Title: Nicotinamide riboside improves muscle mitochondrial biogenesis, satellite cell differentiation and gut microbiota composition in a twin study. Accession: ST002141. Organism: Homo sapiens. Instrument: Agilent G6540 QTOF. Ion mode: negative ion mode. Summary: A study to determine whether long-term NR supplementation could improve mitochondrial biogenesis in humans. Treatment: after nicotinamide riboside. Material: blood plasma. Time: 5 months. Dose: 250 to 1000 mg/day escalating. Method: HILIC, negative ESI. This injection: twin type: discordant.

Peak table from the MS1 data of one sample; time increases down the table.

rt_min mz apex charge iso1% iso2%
11.37 386.997 1.2e3 - - -
11.37 478.996 1.1e3 - - -
11.37 542.996 1.1e3 - - -
11.37 330.990 1.0e3 - - -
11.37 487.001 1.0e3 - - -
11.37 682.997 8.9e2 - - -
11.37 931.003 8.0e2 - - -
11.38 354.996 1.2e3 - - -
11.38 292.988 1.1e3 - - -
11.38 744.999 1.1e3 - - -
11.38 594.994 1.0e3 - - -
11.38 494.989 9.9e2 - - -
11.38 582.990 9.5e2 - - -
11.38 891.010 8.4e2 - - -
11.38 815.014 8.1e2 - - -
11.39 386.991 1.2e3 - - -
11.39 340.993 1.2e3 - - -
11.39 777.004 1.1e3 - - -
11.39 863.008 9.6e2 - - -
11.39 574.992 9.3e2 - - -
11.39 859.005 9.1e2 - - -
11.39 819.000 8.8e2 - - -
11.39 678.995 8.6e2 - - -
11.40 687.004 1.2e3 - - -
11.40 304.994 1.1e3 - - -
11.40 520.999 1.1e3 - - -
11.40 312.993 1.1e3 - - -
11.40 843.013 8.1e2 - - -
11.41 626.999 1.2e3 - - -
11.41 801.007 1.1e3 - - -
11.41 797.003 9.4e2 - - -
11.41 973.012 9.3e2 - - -
11.41 278.993 8.6e2 - - -
11.41 907.006 8.1e2 - - -
11.42 512.996 1.2e3 - - -
11.42 587.008 1.1e3 - - -
11.42 250.994 1.1e3 - - -
11.42 845.000 1.0e3 - - -
11.42 310.993 9.8e2 - - -
11.42 773.002 9.6e2 - - -
11.42 819.012 9.1e2 - - -
11.42 578.996 9.0e2 - - -
11.42 833.005 8.8e2 - - -
11.42 897.007 8.8e2 - - -
11.42 212.996 8.5e2 - - -
11.43 664.999 1.2e3 - - -
11.43 550.998 1.1e3 - - -
11.43 761.007 1.1e3 - - -
11.43 292.992 1.0e3 - - -
11.43 683.005 9.5e2 - - -
11.43 208.985 8.0e2 - - -
11.44 354.990 1.1e3 - - -
11.44 530.998 1.1e3 - - -
11.44 703.002 1.1e3 - - -
11.44 763.002 9.5e2 - - -
11.44 894.999 9.1e2 - - -
11.45 460.996 1.2e3 - - -
11.45 769.004 1.0e3 - - -
11.45 274.994 1.0e3 - - -
11.45 813.005 1.0e3 - - -
11.45 793.007 9.8e2 - - -
11.45 853.009 9.7e2 - - -
11.45 420.998 8.5e2 - - -
11.45 222.999 8.5e2 - - -
11.45 290.988 8.4e2 - - -
11.45 818.995 7.9e2 - - -
11.46 534.998 1.2e3 - - -
11.46 701.004 1.1e3 - - -
11.46 679.001 1.1e3 - - -
11.46 238.996 9.5e2 - - -
11.46 889.007 9.0e2 - - -
11.46 754.993 8.2e2 - - -
11.46 935.003 7.9e2 - - -
11.47 618.999 1.2e3 - - -
11.47 787.003 1.2e3 - - -
11.47 630.995 1.2e3 - - -
11.47 274.989 9.0e2 - - -
11.47 613.004 9.0e2 - - -
11.47 835.005 8.6e2 - - -
11.48 392.988 1.1e3 - - -
11.48 776.998 1.1e3 - - -
11.48 272.995 9.6e2 - - -
11.48 291.000 8.8e2 - - -
11.49 556.997 1.2e3 - - -
11.49 570.997 1.2e3 - - -
11.49 644.996 1.2e3 - - -
11.49 404.998 1.2e3 - - -
11.49 334.989 1.1e3 - - -
11.49 735.004 9.2e2 - - -
11.49 893.006 9.0e2 - - -
11.49 877.011 8.1e2 - - -
11.50 334.994 1.2e3 - - -
11.50 643.000 1.1e3 - - -
11.50 574.999 1.1e3 - - -
11.50 771.001 8.7e2 - - -
11.51 803.008 1.1e3 - - -
11.51 780.997 1.0e3 - - -
11.51 330.997 9.5e2 - - -
11.51 825.005 8.5e2 - - -
11.52 320.996 1.2e3 - - -
11.52 366.994 1.2e3 - - -
11.52 316.991 1.1e3 - - -
11.52 242.989 9.4e2 - - -
11.52 778.994 8.7e2 - - -
11.53 753.003 1.2e3 - - -
11.53 775.003 1.2e3 - - -
11.53 653.000 1.1e3 - - -
11.53 831.005 9.2e2 - - -
11.53 113.989 9.2e2 - - -
11.53 867.001 9.1e2 - - -
11.53 949.005 8.3e2 - - -
11.53 817.009 7.9e2 - - -
11.54 921.004 8.1e2 - - -
11.55 605.000 1.2e3 - - -
11.55 542.999 1.0e3 - - -
11.55 911.007 9.8e2 - - -
11.55 883.003 9.7e2 - - -
11.55 885.009 8.7e2 - - -
11.55 284.997 8.6e2 - - -
11.55 899.008 7.9e2 - - -
11.56 368.985 1.2e3 - - -
11.56 673.000 1.1e3 - - -
11.56 807.005 1.1e3 - - -
11.56 709.008 1.1e3 - - -
11.56 694.992 1.0e3 - - -
11.56 552.992 9.7e2 - - -
11.56 809.007 8.9e2 - - -
11.56 252.993 8.1e2 - - -
11.56 977.012 8.0e2 - - -
11.57 414.996 1.2e3 - - -
11.57 402.996 1.2e3 - - -
11.57 576.999 1.2e3 - - -
11.57 230.988 1.1e3 - - -
11.57 404.993 1.0e3 - - -
11.57 779.004 9.7e2 - - -
11.57 871.004 9.4e2 - - -
11.57 879.005 9.0e2 - - -
11.58 602.999 1.1e3 - - -
11.58 260.997 1.1e3 - - -
11.58 636.998 1.1e3 - - -
11.58 681.007 1.1e3 - - -
11.58 792.999 9.7e2 - - -
11.58 764.999 8.8e2 - - -
11.59 492.996 1.2e3 - - -
11.59 612.994 1.2e3 - - -
11.59 769.007 1.1e3 - - -
11.59 250.992 9.8e2 - - -
11.59 847.005 9.6e2 - - -
11.59 380.989 8.4e2 - - -
11.60 342.994 1.1e3 - - -
11.60 582.995 1.0e3 - - -
11.60 943.004 9.4e2 - - -
11.60 771.006 9.0e2 - - -
11.60 282.995 8.8e2 - - -
11.60 246.982 8.3e2 - - -
11.61 530.991 1.2e3 - - -
11.61 292.988 1.1e3 - - -
11.61 556.993 1.1e3 - - -
11.61 819.001 1.1e3 - - -
11.61 741.009 8.8e2 - - -
11.61 209.004 8.8e2 - - -
11.62 576.998 1.2e3 - - -
11.62 799.004 1.2e3 - - -
11.62 638.999 1.1e3 - - -
11.62 746.996 9.5e2 - - -
11.62 280.986 9.4e2 - - -
11.62 744.995 9.4e2 - - -
11.62 479.003 9.2e2 - - -
11.62 887.004 9.0e2 - - -
11.62 648.993 8.5e2 - - -
11.62 875.005 8.5e2 - - -
11.63 386.995 1.2e3 - - -
11.63 442.989 1.1e3 - - -
11.63 632.996 9.8e2 - - -
11.63 715.012 9.3e2 - - -
11.64 729.003 1.2e3 - - -
11.64 286.985 1.0e3 - - -
11.64 352.995 1.0e3 - - -
11.64 903.005 9.3e2 - - -
11.64 256.991 9.3e2 - - -
11.64 850.994 9.0e2 - - -
11.64 849.009 8.9e2 - - -
11.64 841.006 8.5e2 - - -
11.65 412.997 1.1e3 - - -
11.65 625.003 1.1e3 - - -
11.65 392.991 1.1e3 - - -
11.65 622.999 1.1e3 - - -
11.65 274.992 1.0e3 - - -
11.65 707.001 9.4e2 - - -
11.65 331.001 9.1e2 - - -
11.66 696.996 1.2e3 - - -
11.66 555.003 1.1e3 - - -
11.66 416.995 1.1e3 - - -
11.66 424.997 1.0e3 - - -
11.66 305.000 9.5e2 - - -
11.66 781.005 8.9e2 - - -
11.66 741.000 8.2e2 - - -
11.66 760.997 7.8e2 - - -
11.67 733.004 1.1e3 - - -
11.67 415.001 1.1e3 - - -
